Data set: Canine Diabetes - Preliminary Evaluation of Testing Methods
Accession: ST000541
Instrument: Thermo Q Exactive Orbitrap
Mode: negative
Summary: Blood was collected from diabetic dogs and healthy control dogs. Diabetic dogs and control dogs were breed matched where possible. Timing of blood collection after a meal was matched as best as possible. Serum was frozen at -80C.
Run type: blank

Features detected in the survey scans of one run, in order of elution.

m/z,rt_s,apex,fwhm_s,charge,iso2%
186.0424,952,3.5e4,3,-,-
140.0254,952,3.5e4,4,-,-
228.0891,952,3.2e4,4,-,-
172.0518,952,3.1e4,1,-,-
199.0627,952,2.8e4,4,-,-
161.9136,952,2.7e4,5,-,-
145.0154,952,2.7e4,2,-,-
139.0511,952,2.6e4,3,-,-
178.0734,952,2.5e4,4,-,-
209.0678,952,2.5e4,2,-,-
207.0887,952,2.4e4,3,-,-
151.0511,952,2.4e4,3,-,-
94.9804,952,2.3e4,3,-,-
220.0839,952,2.0e4,6,-,-
232.0835,952,2.0e4,3,-,-
240.0614,952,2.0e4,2,-,-
169.0395,952,1.9e4,1,-,-
128.0355,952,1.9e4,12,-,-
171.0310,952,1.9e4,6,-,-
162.8423,952,2.8e4,1,-,-
151.0128,952,2.4e4,2,-,-
165.9350,952,2.4e4,2,-,-
106.0123,952,2.1e4,3,-,-
275.0110,952,1.9e4,2,-,-
96.0326,952,2.8e4,2,-,-
198.8971,952,2.5e4,2,-,-
145.0399,952,2.3e4,2,-,-
102.0096,952,3.2e4,2,-,-
105.0329,952,2.9e4,1,-,-
182.9501,953,4.4e4,20,-,-
116.9617,953,1.2e5,24,1,-
193.0728,953,4.1e4,4,-,-
164.0827,953,3.5e4,3,-,-
201.0890,953,2.8e4,5,-,-
122.0722,953,2.3e4,4,-,-
175.0260,953,2.3e4,10,-,-
238.0842,953,1.9e4,2,-,-
220.8489,953,9.4e4,180,1,-
205.0729,953,3.2e4,3,-,-
158.0723,953,3.1e4,5,-,-
895.5514,953,2.1e4,3,-,-
179.0938,953,2.0e4,2,-,-
173.0659,953,1.9e4,1,-,-
167.0573,953,2.8e4,3,-,-
119.9241,954,3.3e4,24,-,-
157.0615,954,2.5e4,1,-,-
154.0411,954,2.3e4,2,-,-
218.0682,954,2.2e4,4,-,-
112.0154,954,2.2e4,2,-,-
157.8626,954,2.1e4,8,-,-
149.0544,954,2.1e4,6,-,-
538.1276,954,2.1e4,3,-,-
284.8412,954,2.0e4,2,-,-
125.9289,954,4.7e4,30,-,-
172.0278,954,2.4e4,2,-,-
288.8369,954,2.0e4,5,-,-
269.1310,954,2.0e4,3,-,-
150.9977,955,2.0e4,2,-,-
172.8707,955,2.3e4,8,-,-
116.8954,955,1.2e5,3,-,-
90.9806,955,3.1e4,3,-,-
180.8398,955,2.5e4,2,-,-
316.7796,955,2.4e4,2,-,-
106.0120,955,2.3e4,2,-,-
325.1840,955,1.9e4,2,-,-
212.0940,956,3.7e4,1,-,-
243.0994,956,3.0e4,1,-,-
137.0551,956,2.7e4,2,-,-
84.9902,956,2.4e4,3,-,-
145.0399,956,2.2e4,2,-,-
203.0938,956,2.2e4,5,-,-
122.0722,956,2.1e4,1,-,-
816.5801,956,1.9e4,2,-,-
84.9507,956,7.9e4,43,-,-
825.5477,956,4.7e4,46,-,-
120.0440,956,3.2e4,2,-,-
133.0155,956,2.8e4,2,-,-
112.0404,956,2.3e4,1,-,-
179.9025,956,2.1e4,6,-,-
117.0609,956,2.0e4,3,-,-
102.0096,956,2.1e4,2,-,-
93.0202,957,3.3e4,3,-,-
134.0553,957,2.3e4,1,-,-
112.9986,957,5.7e4,8,-,-
254.8517,957,3.0e4,1,-,-
207.0887,957,2.0e4,2,-,-
342.8547,957,1.9e4,6,-,-
252.1002,957,3.6e4,4,-,-
201.0780,957,3.4e4,3,-,-
180.0776,957,3.0e4,4,-,-
157.0615,957,2.4e4,3,-,-
227.1050,957,2.3e4,5,-,-
162.0422,957,2.0e4,3,-,-
166.8355,958,2.0e4,5,-,-
122.0553,958,1.9e4,3,-,-
121.0598,958,3.7e4,6,-,-
134.0597,958,3.2e4,9,-,-
117.0288,958,4.2e4,6,-,-
129.0204,958,3.0e4,11,-,-
167.0573,958,2.5e4,3,-,-
